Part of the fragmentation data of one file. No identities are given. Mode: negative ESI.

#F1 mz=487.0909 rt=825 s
weak [up to 10%]:
99.014; 115.072; 143.995; 176.940; 184.941; 327.009; 386.938
medium [10 to 50%]:
59.011; 78.953; 336.044; 380.931; 383.999; 428.022
strong [over 50%]:
304.030

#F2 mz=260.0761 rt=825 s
weak [up to 10%]:
61.989; 78.959; 101.052; 113.043; 132.022; 154.079
medium [10 to 50%]:
83.045; 88.042; 101.057
strong [over 50%]:
145.046

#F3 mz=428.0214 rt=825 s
weak [up to 10%]:
45.057; 59.012; 78.952; 110.029; 122.983; 134.045; 192.985; 368.033
medium [10 to 50%]:
61.984; 78.957; 96.966; 346.050; 428.028
strong [over 50%]:
304.027

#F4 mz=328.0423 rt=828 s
weak [up to 10%]:
61.983; 100.012; 126.054; 152.062
medium [10 to 50%]:
41.998; 153.067
strong [over 50%]:
61.986; 154.058; 240.068

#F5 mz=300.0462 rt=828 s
weak [up to 10%]:
59.014; 96.963; 212.041
medium [10 to 50%]:
224.025
strong [over 50%]:
78.956

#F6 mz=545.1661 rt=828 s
medium [10 to 50%]:
73.029; 89.019; 113.016; 141.009; 161.044; 179.038; 320.860; 351.027; 365.105; 400.899; 452.942; 483.130
strong [over 50%]:
59.017; 179.049

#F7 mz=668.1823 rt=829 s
weak [up to 10%]:
344.108
medium [10 to 50%]:
668.190
strong [over 50%]:
61.988

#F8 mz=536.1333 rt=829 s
weak [up to 10%]:
59.016; 61.983; 140.008; 152.987; 302.115; 444.085
strong [over 50%]:
536.140

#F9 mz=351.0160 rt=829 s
weak [up to 10%]:
60.990; 78.958; 116.918
medium [10 to 50%]:
61.985; 116.923; 171.005; 181.024; 184.979; 227.981; 249.955; 251.968; 255.232
strong [over 50%]:
188.939; 305.007

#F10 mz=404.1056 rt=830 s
weak [up to 10%]:
78.953
strong [over 50%]:
61.985

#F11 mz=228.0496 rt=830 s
strong [over 50%]:
61.987; 83.045; 96.971; 148.947

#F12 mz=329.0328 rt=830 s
weak [up to 10%]:
59.012; 141.009; 154.058; 163.999; 167.959; 171.988; 225.021; 237.013; 243.029; 269.017
medium [10 to 50%]:
169.974; 195.988
strong [over 50%]:
239.028; 283.023
